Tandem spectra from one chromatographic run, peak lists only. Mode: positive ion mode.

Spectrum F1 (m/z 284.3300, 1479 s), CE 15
> 70.0659 ... 0.06
> 92.0510 ... 0.03
> 116.9314 ... 0.08
> 174.0821 ... 0.03
> 181.0338 ... 0.02
> 186.1004 ... 0.03
> 186.9735 ... 0.10
> 198.9716 ... 0.08
> 204.9853 ... 0.03
> 205.9844 ... 0.04
> 221.0879 ... 0.03
> 228.1279 ... 0.05
> 248.9941 ... 0.03
> 266.9929 ... 0.03
> 284.3295 ... 1.00

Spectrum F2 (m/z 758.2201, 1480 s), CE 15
> 73.0470 ... 0.10
> 147.0656 ... 0.35
> 207.0327 ... 0.16
> 221.0794 ... 0.08
> 221.0839 ... 0.18
> 281.0507 ... 1.00
> 282.0517 ... 0.31
> 283.0457 ... 0.13
> 283.0520 ... 0.11
> 324.9874 ... 0.07
> 326.9659 ... 0.22
> 341.0175 ... 0.48
> 342.0175 ... 0.17
> 343.0150 ... 0.10
> 355.0698 ... 0.18
> 415.0372 ... 0.15
> 429.0879 ... 0.24
> 430.0899 ... 0.07
> 431.0878 ... 0.11
> 503.1056 ... 0.18
> 504.1110 ... 0.14
> 758.2196 ... 0.37

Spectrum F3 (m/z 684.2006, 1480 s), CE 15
> 73.0476 ... 0.21
> 147.0656 ... 0.23
> 207.0322 ... 0.44
> 208.0330 ... 0.07
> 221.0836 ... 0.29
> 222.0847 ... 0.11
> 266.9945 ... 0.11
> 266.9996 ... 0.15
> 267.9996 ... 0.08
> 281.0526 ... 0.21
> 282.0542 ... 0.06
> 324.9825 ... 0.08
> 341.0171 ... 1.00
> 342.0196 ... 0.31
> 343.0099 ... 0.14
> 355.0705 ... 0.30
> 356.0672 ... 0.07
> 429.0878 ... 0.50
> 430.0776 ... 0.07
> 430.0873 ... 0.13
> 431.0857 ... 0.12
> 684.2040 ... 0.35

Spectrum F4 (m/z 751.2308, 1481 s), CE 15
> 74.0568 ... 0.31
> 86.9672 ... 0.68
> 95.8845 ... 0.54
> 223.8699 ... 0.37
> 279.1936 ... 0.41
> 291.7326 ... 0.38
> 344.9197 ... 0.41
> 368.7471 ... 1.00
> 383.1330 ... 0.44
> 389.3615 ... 0.42
> 408.0433 ... 0.50
> 462.5521 ... 0.35
> 475.8026 ... 0.38
> 535.1526 ... 0.56
> 535.4290 ... 0.45
> 586.1885 ... 0.33
> 629.1907 ... 0.34
> 633.1359 ... 0.36
> 660.1637 ... 0.43
> 686.9761 ... 0.35
> 699.4808 ... 0.52
> 735.5505 ... 0.54

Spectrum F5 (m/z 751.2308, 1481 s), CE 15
> 82.0692 ... 0.34
> 206.0244 ... 1.00
> 230.8086 ... 0.58
> 292.0911 ... 0.32
> 314.1084 ... 0.36
> 339.3919 ... 0.46
> 345.7390 ... 0.53
> 400.6625 ... 0.36
> 486.9196 ... 0.64
> 497.0001 ... 0.32
> 523.0847 ... 0.95
> 532.4817 ... 0.59
> 568.5267 ... 0.36
> 584.2874 ... 0.46
> 610.5153 ... 0.58
> 656.9476 ... 0.39
> 676.2251 ... 0.32
> 692.3729 ... 0.37
> 696.4200 ... 0.36
> 730.7123 ... 0.54
> 734.1608 ... 0.68
> 735.8439 ... 0.46

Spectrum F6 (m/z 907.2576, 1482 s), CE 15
> 147.0658 ... 0.49
> 207.0308 ... 0.42
> 208.0352 ... 0.18
> 221.0832 ... 1.00
> 266.9975 ... 0.29
> 281.0491 ... 0.83
> 282.0498 ... 0.20
> 295.1040 ... 0.15
> 341.0161 ... 0.89
> 342.0158 ... 0.26
> 343.0123 ... 0.15
> 355.0692 ... 0.77
> 356.0687 ... 0.43
> 357.0714 ... 0.19
> 400.9890 ... 0.18
> 415.0359 ... 0.16
> 429.0881 ... 0.66
> 430.0854 ... 0.76
> 431.0840 ... 0.44
> 489.0584 ... 0.15
> 907.2454 ... 0.40
> 907.2657 ... 0.60

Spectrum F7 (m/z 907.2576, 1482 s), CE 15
> 147.0648 ... 0.12
> 188.0827 ... 0.08
> 207.0318 ... 0.34
> 208.0297 ... 0.08
> 221.0849 ... 0.47
> 222.0840 ... 0.13
> 223.0836 ... 0.09
> 268.9945 ... 0.09
> 281.0504 ... 0.78
> 282.0499 ... 0.26
> 328.9695 ... 0.09
> 341.0143 ... 0.48
> 342.0192 ... 0.22
> 355.0709 ... 1.00
> 356.0640 ... 0.18
> 357.0675 ... 0.11
> 357.0749 ... 0.11
> 429.0889 ... 0.48
> 430.0932 ... 0.24
> 431.0833 ... 0.10
> 431.0935 ... 0.09
> 907.2557 ... 0.31

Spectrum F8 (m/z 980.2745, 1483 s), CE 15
> 207.0308 ... 0.30
> 221.0832 ... 0.53
> 266.9970 ... 0.10
> 281.0502 ... 1.00
> 282.0516 ... 0.25
> 283.0481 ... 0.13
> 326.9667 ... 0.09
> 341.0163 ... 0.53
> 342.0204 ... 0.10
> 355.0676 ... 0.50
> 356.0684 ... 0.27
> 357.0702 ... 0.09
> 379.9689 ... 0.10
> 415.0369 ... 0.18
> 429.0864 ... 0.52
> 430.0820 ... 0.10
> 430.0926 ... 0.12
> 503.1025 ... 0.34
> 504.1014 ... 0.14
> 506.1164 ... 0.10
> 980.2615 ... 0.23
> 980.2811 ... 0.29

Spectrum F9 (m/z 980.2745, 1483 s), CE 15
> 73.0482 ... 0.10
> 207.0303 ... 0.10
> 221.0845 ... 0.71
> 266.9995 ... 0.18
> 281.0515 ... 1.00
> 282.0500 ... 0.28
> 283.0553 ... 0.09
> 326.9653 ... 0.11
> 341.0172 ... 0.54
> 342.0143 ... 0.13
> 355.0679 ... 0.65
> 356.0699 ... 0.21
> 357.0636 ... 0.11
> 415.0345 ... 0.13
> 429.0856 ... 0.43
> 430.0836 ... 0.14
> 431.0863 ... 0.11
> 503.0977 ... 0.10
> 503.1069 ... 0.16
> 504.1020 ... 0.09
> 504.1142 ... 0.09
> 980.2728 ... 0.66

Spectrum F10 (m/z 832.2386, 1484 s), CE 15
> 73.0476 ... 0.09
> 141.0303 ... 0.07
> 147.0673 ... 0.16
> 207.0327 ... 0.24
> 221.0834 ... 0.36
> 222.0818 ... 0.06
> 266.9977 ... 0.21
> 267.9980 ... 0.07
> 281.0509 ... 0.60
> 282.0553 ... 0.12
> 283.0493 ... 0.10
> 326.9630 ... 0.08
> 341.0175 ... 0.17
> 342.0196 ... 0.07
> 355.0686 ... 1.00
> 356.0700 ... 0.33
> 357.0668 ... 0.15
> 400.9779 ... 0.05
> 415.0364 ... 0.16
> 429.0821 ... 0.08
> 503.1061 ... 0.07
> 832.2379 ... 0.28

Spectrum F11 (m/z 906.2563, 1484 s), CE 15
> 147.0663 ... 0.11
> 207.0312 ... 0.20
> 221.0833 ... 0.45
> 222.0884 ... 0.13
> 266.9991 ... 0.35
> 281.0500 ... 0.33
> 282.0520 ... 0.10
> 295.1038 ... 0.07
> 341.0172 ... 0.59
> 342.0192 ... 0.19
> 343.0077 ... 0.08
> 343.0221 ... 0.08
> 355.0675 ... 0.47
> 355.0739 ... 0.44
> 356.0708 ... 0.38
> 357.0645 ... 0.21
> 390.1978 ... 0.07
> 400.9906 ... 0.07
> 429.0864 ... 1.00
> 430.0900 ... 0.54
> 431.0863 ... 0.09
> 906.2571 ... 0.45

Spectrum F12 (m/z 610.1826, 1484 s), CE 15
> 73.0470 ... 0.23
> 147.0648 ... 0.30
> 178.1146 ... 0.13
> 221.0791 ... 0.14
> 221.0879 ... 0.43
> 222.0874 ... 0.15
> 266.9972 ... 0.93
> 267.9978 ... 0.31
> 281.0436 ... 0.23
> 281.0521 ... 0.32
> 282.0497 ... 0.18
> 326.9618 ... 0.24
> 328.9682 ... 0.14
> 355.0677 ... 1.00
> 356.0708 ... 0.26
> 357.0659 ... 0.20
> 400.9788 ... 0.22
> 401.9819 ... 0.12
> 415.0345 ... 0.30
> 417.0284 ... 0.12
> 489.0526 ... 0.12
> 610.1806 ... 0.47

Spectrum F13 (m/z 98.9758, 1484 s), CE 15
> 81.3820 ... 1.00

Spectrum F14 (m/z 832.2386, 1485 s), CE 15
> 73.0474 ... 0.10
> 147.0660 ... 0.26
> 207.0301 ... 0.18
> 221.0847 ... 0.52
> 222.0850 ... 0.06
> 266.9989 ... 0.38
> 267.9952 ... 0.07
> 281.0504 ... 0.73
> 282.0529 ... 0.19
> 283.0452 ... 0.12
> 326.9646 ... 0.15
> 341.0187 ... 0.20
> 342.0190 ... 0.11
> 355.0696 ... 1.00
> 356.0705 ... 0.42
> 357.0668 ... 0.20
> 400.9829 ... 0.12
> 416.0353 ... 0.14
> 429.0863 ... 0.07
> 430.0915 ... 0.08
> 505.1117 ... 0.08
> 832.2271 ... 0.27

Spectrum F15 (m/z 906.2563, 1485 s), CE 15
> 147.0633 ... 0.14
> 207.0344 ... 0.40
> 208.0345 ... 0.12
> 221.0847 ... 0.51
> 221.0902 ... 0.15
> 266.9983 ... 0.23
> 267.9998 ... 0.08
> 281.0509 ... 0.68
> 282.0523 ... 0.18
> 295.1075 ... 0.15
> 341.0161 ... 1.00
> 342.0173 ... 0.24
> 343.0088 ... 0.09
> 355.0699 ... 0.88
> 356.0713 ... 0.27
> 357.0662 ... 0.17
> 415.0392 ... 0.10
> 429.0881 ... 0.71
> 430.0837 ... 0.20
> 431.0897 ... 0.16
> 577.1188 ... 0.10
> 906.2529 ... 0.41

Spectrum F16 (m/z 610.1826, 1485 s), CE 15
> 112.8943 ... 0.08
> 147.0653 ... 0.44
> 190.9993 ... 0.08
> 221.0845 ... 0.40
> 222.0810 ... 0.08
> 250.9654 ... 0.11
> 265.0182 ... 0.17
> 266.9983 ... 0.92
> 267.9947 ... 0.09
> 268.0003 ... 0.24
> 268.9950 ... 0.18
> 268.9995 ... 0.08
> 281.0512 ... 0.61
> 282.0515 ... 0.26
> 283.0476 ... 0.17
> 326.9606 ... 0.09
> 355.0685 ... 1.00
> 356.0631 ... 0.11
> 356.0742 ... 0.16
> 357.0686 ... 0.36
> 358.0750 ... 0.10
> 400.9838 ... 0.37

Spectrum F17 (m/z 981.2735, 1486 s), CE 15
> 147.0649 ... 0.31
> 207.0317 ... 0.15
> 221.0842 ... 0.43
> 266.9984 ... 0.19
> 281.0481 ... 0.75
> 281.0549 ... 0.43
> 282.0494 ... 0.35
> 282.0571 ... 0.20
> 341.0165 ... 1.00
> 342.0210 ... 0.29
> 343.0252 ... 0.16
> 355.0667 ... 0.71
> 356.0692 ... 0.55
> 429.0879 ... 0.45
> 430.0901 ... 0.35
> 431.0858 ... 0.24
> 479.9594 ... 0.14
> 503.0974 ... 0.17
> 504.1026 ... 0.15
> 505.1020 ... 0.29
> 981.2656 ... 0.31
> 981.2864 ... 0.27

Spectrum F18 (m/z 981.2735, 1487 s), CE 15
> 73.0470 ... 0.08
> 207.0298 ... 0.22
> 221.0845 ... 0.47
> 281.0507 ... 1.00
> 282.0540 ... 0.41
> 283.0490 ... 0.20
> 341.0182 ... 0.49
> 342.0188 ... 0.25
> 343.0135 ... 0.12
> 355.0675 ... 0.75
> 356.0674 ... 0.10
> 357.0674 ... 0.24
> 369.1178 ... 0.14
> 415.0372 ... 0.16
> 429.0906 ... 0.50
> 430.0874 ... 0.40
> 475.0051 ... 0.10
> 503.1047 ... 0.22
> 504.1082 ... 0.08
> 505.1027 ... 0.17
> 814.2873 ... 0.08
> 981.2728 ... 0.46

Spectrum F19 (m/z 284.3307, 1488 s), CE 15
> 79.0361 ... 0.02
> 112.8953 ... 0.04
> 143.0855 ... 0.03
> 166.0756 ... 0.06
> 184.9587 ... 0.03
> 204.9881 ... 0.06
> 221.1241 ... 0.07
> 227.1420 ... 0.02
> 228.9393 ... 0.03
> 250.9632 ... 0.02
> 250.9973 ... 0.03
> 257.1279 ... 0.02
> 269.1773 ... 0.03
> 281.9784 ... 0.07
> 284.3290 ... 1.00

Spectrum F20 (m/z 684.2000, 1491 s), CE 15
> 73.0464 ... 0.10
> 147.0667 ... 0.19
> 207.0319 ... 0.24
> 208.0311 ... 0.13
> 221.0837 ... 0.49
> 222.0887 ... 0.08
> 267.0002 ... 0.24
> 267.9991 ... 0.08
> 281.0490 ... 0.16
> 281.0570 ... 0.10
> 341.0168 ... 1.00
> 342.0166 ... 0.39
> 343.0087 ... 0.06
> 343.0197 ... 0.14
> 355.0680 ... 0.45
> 356.0699 ... 0.16
> 400.9820 ... 0.08
> 429.0885 ... 0.47
> 430.0804 ... 0.09
> 430.0918 ... 0.17
> 659.1426 ... 0.06
> 684.1992 ... 0.24

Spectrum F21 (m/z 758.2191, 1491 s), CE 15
> 147.0656 ... 0.17
> 207.0333 ... 0.18
> 208.0315 ... 0.05
> 221.0834 ... 0.25
> 281.0504 ... 1.00
> 282.0504 ... 0.27
> 283.0460 ... 0.11
> 283.0522 ... 0.13
> 284.0436 ... 0.05
> 324.9872 ... 0.06
> 326.9663 ... 0.14
> 341.0161 ... 0.50
> 342.0160 ... 0.20
> 343.0182 ... 0.08
> 355.0690 ... 0.22
> 415.0357 ... 0.13
> 416.0342 ... 0.08
> 429.0825 ... 0.09
> 429.0898 ... 0.19
> 430.0831 ... 0.09
> 431.0916 ... 0.06
> 758.2152 ... 0.27

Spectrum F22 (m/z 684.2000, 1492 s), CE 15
> 73.0472 ... 0.13
> 147.0649 ... 0.08
> 207.0319 ... 0.36
> 208.0334 ... 0.05
> 221.0843 ... 0.36
> 222.0801 ... 0.05
> 223.0788 ... 0.05
> 266.9994 ... 0.37
> 267.9976 ... 0.06
> 281.0542 ... 0.21
> 282.0533 ... 0.05
> 341.0171 ... 1.00
> 342.0174 ... 0.21
> 343.0149 ... 0.17
> 355.0715 ... 0.33
> 356.0702 ... 0.15
> 357.0706 ... 0.09
> 359.0300 ... 0.05
> 400.9880 ... 0.09
> 429.0866 ... 0.35
> 430.0874 ... 0.24
> 684.1985 ... 0.35

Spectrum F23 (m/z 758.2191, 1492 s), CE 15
> 73.0458 ... 0.06
> 147.0653 ... 0.25
> 207.0326 ... 0.20
> 221.0843 ... 0.29
> 222.0846 ... 0.07
> 266.9986 ... 0.10
> 281.0500 ... 1.00
> 282.0495 ... 0.23
> 283.0488 ... 0.16
> 324.9912 ... 0.08
> 326.9656 ... 0.20
> 341.0160 ... 0.35
> 342.0181 ... 0.14
> 343.0131 ... 0.10
> 355.0673 ... 0.14
> 355.0771 ... 0.08
> 415.0373 ... 0.15
> 416.0348 ... 0.08
> 429.0869 ... 0.16
> 430.0892 ... 0.08
> 503.1064 ... 0.20
> 758.2211 ... 0.18

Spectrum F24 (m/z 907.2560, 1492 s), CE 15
> 147.0652 ... 0.10
> 207.0304 ... 0.24
> 221.0844 ... 0.51
> 266.9980 ... 0.14
> 267.9973 ... 0.13
> 281.0456 ... 0.17
> 281.0529 ... 0.18
> 283.0492 ... 0.22
> 284.0545 ... 0.14
> 341.0175 ... 0.80
> 342.0163 ... 0.51
> 343.0089 ... 0.10
> 355.0716 ... 1.00
> 356.0708 ... 0.30
> 357.0677 ... 0.14
> 358.0684 ... 0.08
> 400.9842 ... 0.11
> 429.0882 ... 0.74
> 430.0865 ... 0.39
> 431.0850 ... 0.32
> 907.2507 ... 0.33
> 907.2682 ... 0.25

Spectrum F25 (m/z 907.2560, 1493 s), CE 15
> 147.0638 ... 0.16
> 207.0313 ... 0.28
> 221.0843 ... 0.35
> 222.0845 ... 0.22
> 266.9989 ... 0.20
> 281.0488 ... 0.45
> 281.0546 ... 0.14
> 282.0526 ... 0.10
> 283.0489 ... 0.11
> 326.9646 ... 0.13
> 341.0166 ... 0.66
> 342.0147 ... 0.28
> 343.0132 ... 0.15
> 355.0699 ... 1.00
> 356.0712 ... 0.43
> 400.9857 ... 0.12
> 401.9830 ... 0.09
> 429.0862 ... 0.63
> 430.0871 ... 0.42
> 431.0881 ... 0.20
> 474.9998 ... 0.09
> 907.2634 ... 0.46

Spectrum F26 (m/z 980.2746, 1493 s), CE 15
> 73.0473 ... 0.19
> 207.0308 ... 0.19
> 208.0331 ... 0.12
> 221.0835 ... 0.44
> 222.0826 ... 0.17
> 266.9962 ... 0.27
> 281.0498 ... 1.00
> 282.0506 ... 0.24
> 326.9660 ... 0.10
> 341.0086 ... 0.14
> 341.0191 ... 0.51
> 342.0167 ... 0.18
> 343.0129 ... 0.15
> 355.0688 ... 0.52
> 400.9830 ... 0.18
> 415.0345 ... 0.16
> 429.0876 ... 0.46
> 430.0818 ... 0.10
> 503.1126 ... 0.17
> 504.1038 ... 0.09
> 625.7132 ... 0.12
> 980.2729 ... 0.36

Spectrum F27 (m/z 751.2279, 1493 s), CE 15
> 95.9667 ... 0.53
> 105.0692 ... 0.97
> 225.1884 ... 0.48
> 229.7981 ... 0.59
> 258.8111 ... 0.76
> 269.2482 ... 0.50
> 326.0931 ... 0.62
> 329.1591 ... 0.53
> 330.8898 ... 1.00
> 370.6628 ... 0.78
> 407.4635 ... 0.47
> 463.8881 ... 0.47
> 477.8669 ... 0.52
> 484.1855 ... 0.90
> 505.1932 ... 0.84
> 536.2335 ... 0.71
> 541.3475 ... 0.69
> 584.7019 ... 0.52
> 684.0980 ... 0.59
> 696.3132 ... 1.00
> 739.5419 ... 0.50
> 751.2341 ... 0.73

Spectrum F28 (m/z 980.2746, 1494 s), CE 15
> 147.0636 ... 0.10
> 207.0311 ... 0.20
> 221.0842 ... 0.52
> 266.9934 ... 0.09
> 267.0010 ... 0.08
> 281.0499 ... 1.00
> 282.0520 ... 0.23
> 283.0483 ... 0.19
> 341.0172 ... 0.62
> 342.0146 ... 0.17
> 343.0131 ... 0.19
> 355.0707 ... 0.65
> 356.0686 ... 0.16
> 357.0693 ... 0.09
> 415.0345 ... 0.15
> 429.0875 ... 0.45
> 430.0869 ... 0.16
> 431.0862 ... 0.11
> 503.1050 ... 0.27
> 505.1038 ... 0.11
> 980.2671 ... 0.21
> 980.2882 ... 0.11

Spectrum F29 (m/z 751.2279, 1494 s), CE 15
> 135.0804 ... 0.46
> 209.1201 ... 0.54
> 243.1187 ... 0.34
> 320.7198 ... 0.55
> 330.1463 ... 0.30
> 387.6842 ... 0.37
> 433.3485 ... 0.32
> 478.1687 ... 0.38
> 500.6986 ... 0.51
> 518.6957 ... 0.30
> 529.8837 ... 0.69
> 539.0785 ... 1.00
> 552.7136 ... 0.53
> 558.9962 ... 0.35
> 568.3480 ... 0.37
> 637.0778 ... 0.78
> 683.2519 ... 0.36
> 701.2737 ... 0.33
> 710.9084 ... 0.35
> 712.0253 ... 0.66
> 729.6312 ... 0.35
> 751.2309 ... 0.78

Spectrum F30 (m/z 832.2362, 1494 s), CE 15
> 73.0471 ... 0.12
> 118.9629 ... 0.07
> 147.0655 ... 0.09
> 207.0320 ... 0.10
> 221.0844 ... 0.36
> 266.9976 ... 0.40
> 267.9994 ... 0.12
> 281.0507 ... 0.76
> 282.0533 ... 0.18
> 326.9668 ... 0.11
> 341.0158 ... 0.33
> 342.0150 ... 0.21
> 343.0166 ... 0.09
> 355.0634 ... 0.43
> 355.0718 ... 1.00
> 355.7116 ... 0.07
> 356.0680 ... 0.36
> 357.0685 ... 0.19
> 400.9860 ... 0.08
> 415.0352 ... 0.21
> 522.1832 ... 0.08
> 832.2338 ... 0.41

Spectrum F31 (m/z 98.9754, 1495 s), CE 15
> 59.7384 ... 1.00
> 69.2895 ... 0.50
> 70.9763 ... 0.83

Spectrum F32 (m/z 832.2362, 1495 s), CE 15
> 73.0468 ... 0.23
> 147.0653 ... 0.12
> 207.0328 ... 0.15
> 221.0842 ... 0.51
> 266.9991 ... 0.22
> 281.0507 ... 0.75
> 282.0547 ... 0.07
> 283.0495 ... 0.06
> 326.9707 ... 0.05
> 327.9650 ... 0.06
> 341.0147 ... 0.14
> 342.0214 ... 0.08
> 345.1541 ... 0.06
> 355.0696 ... 1.00
> 356.0694 ... 0.26
> 357.0671 ... 0.18
> 400.9827 ... 0.10
> 415.0325 ... 0.16
> 415.0468 ... 0.07
> 429.0898 ... 0.05
> 503.1099 ... 0.10
> 832.2386 ... 0.35

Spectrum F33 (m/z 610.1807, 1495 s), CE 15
> 147.0660 ... 0.28
> 148.0631 ... 0.06
> 149.0466 ... 0.12
> 221.0843 ... 0.39
> 222.0872 ... 0.15
> 250.9695 ... 0.06
> 251.9619 ... 0.07
> 265.0145 ... 0.07
> 266.9976 ... 0.60
> 268.0003 ... 0.13
> 281.0511 ... 0.95
> 282.0510 ... 0.07
> 326.9677 ... 0.14
> 327.9589 ... 0.06
> 327.9674 ... 0.07
> 355.0709 ... 1.00
> 356.0699 ... 0.39
> 357.0666 ... 0.25
> 400.9838 ... 0.21
> 401.9852 ... 0.25
> 415.0324 ... 0.10
> 610.1769 ... 0.11

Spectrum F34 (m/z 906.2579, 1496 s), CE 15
> 73.0477 ... 0.12
> 147.0672 ... 0.19
> 207.0324 ... 0.40
> 221.0842 ... 0.54
> 222.0856 ... 0.13
> 266.9969 ... 0.25
> 281.0486 ... 0.73
> 283.0555 ... 0.13
> 295.1032 ... 0.14
> 296.3149 ... 0.43
> 341.0159 ... 0.60
> 341.0237 ... 0.27
> 342.0153 ... 0.18
> 343.0119 ... 0.14
> 355.0693 ... 1.00
> 356.0683 ... 0.13
> 401.9846 ... 0.12
> 415.0362 ... 0.13
> 429.0860 ... 0.66
> 430.0897 ... 0.23
> 431.0881 ... 0.19
> 906.2567 ... 0.55

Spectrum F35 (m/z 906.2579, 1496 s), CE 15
> 73.0478 ... 0.10
> 147.0644 ... 0.10
> 148.0653 ... 0.15
> 207.0326 ... 0.17
> 221.0836 ... 0.64
> 266.9988 ... 0.20
> 267.9992 ... 0.10
> 281.0494 ... 0.79
> 282.0492 ... 0.21
> 341.0172 ... 0.93
> 342.0188 ... 0.21
> 343.0162 ... 0.20
> 355.0677 ... 0.88
> 356.0559 ... 0.13
> 356.0690 ... 0.38
> 416.0359 ... 0.15
> 429.0883 ... 1.00
> 430.0901 ... 0.32
> 431.0838 ... 0.17
> 731.2916 ... 0.16
> 906.2493 ... 0.27
> 906.2625 ... 0.35

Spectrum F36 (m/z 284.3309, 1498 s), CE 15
> 84.9174 ... 0.06
> 85.1015 ... 0.06
> 134.9448 ... 0.05
> 137.9029 ... 0.03
> 151.0603 ... 0.02
> 152.9304 ... 0.03
> 166.0895 ... 0.02
> 167.0932 ... 0.03
> 204.9822 ... 0.06
> 212.0932 ... 0.02
> 222.9965 ... 0.03
> 239.1257 ... 0.03
> 240.0381 ... 0.04
> 240.0555 ... 0.02
> 241.2729 ... 0.09
> 244.0629 ... 0.03
> 267.0002 ... 0.05
> 284.3319 ... 1.00

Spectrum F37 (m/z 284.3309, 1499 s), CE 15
> 93.0698 ... 0.04
> 125.8967 ... 0.04
> 135.1134 ... 0.05
> 166.0833 ... 0.05
> 175.0432 ... 0.03
> 177.1395 ... 0.04
> 184.0291 ... 0.04
> 186.1004 ... 0.03
> 189.0623 ... 0.04
> 200.1719 ... 0.04
> 202.9689 ... 0.02
> 204.9846 ... 0.02
> 214.2510 ... 0.03
> 241.1219 ... 0.03
> 252.9454 ... 0.04
> 268.1460 ... 0.04
> 284.3295 ... 1.00

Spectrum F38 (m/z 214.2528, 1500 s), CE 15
> 92.9047 ... 0.38
> 97.9892 ... 0.62
> 102.0345 ... 0.41
> 123.1068 ... 0.89
> 146.0742 ... 0.95
> 153.0298 ... 0.30
> 159.8118 ... 1.00
> 173.1144 ... 0.27
> 195.9935 ... 0.32
> 197.0848 ... 0.77
> 199.1007 ... 0.93
> 200.1086 ... 0.25
> 202.0780 ... 0.38
> 214.2498 ... 0.43
> 214.2541 ... 0.68

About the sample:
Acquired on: Waters SYNAPT G2-S
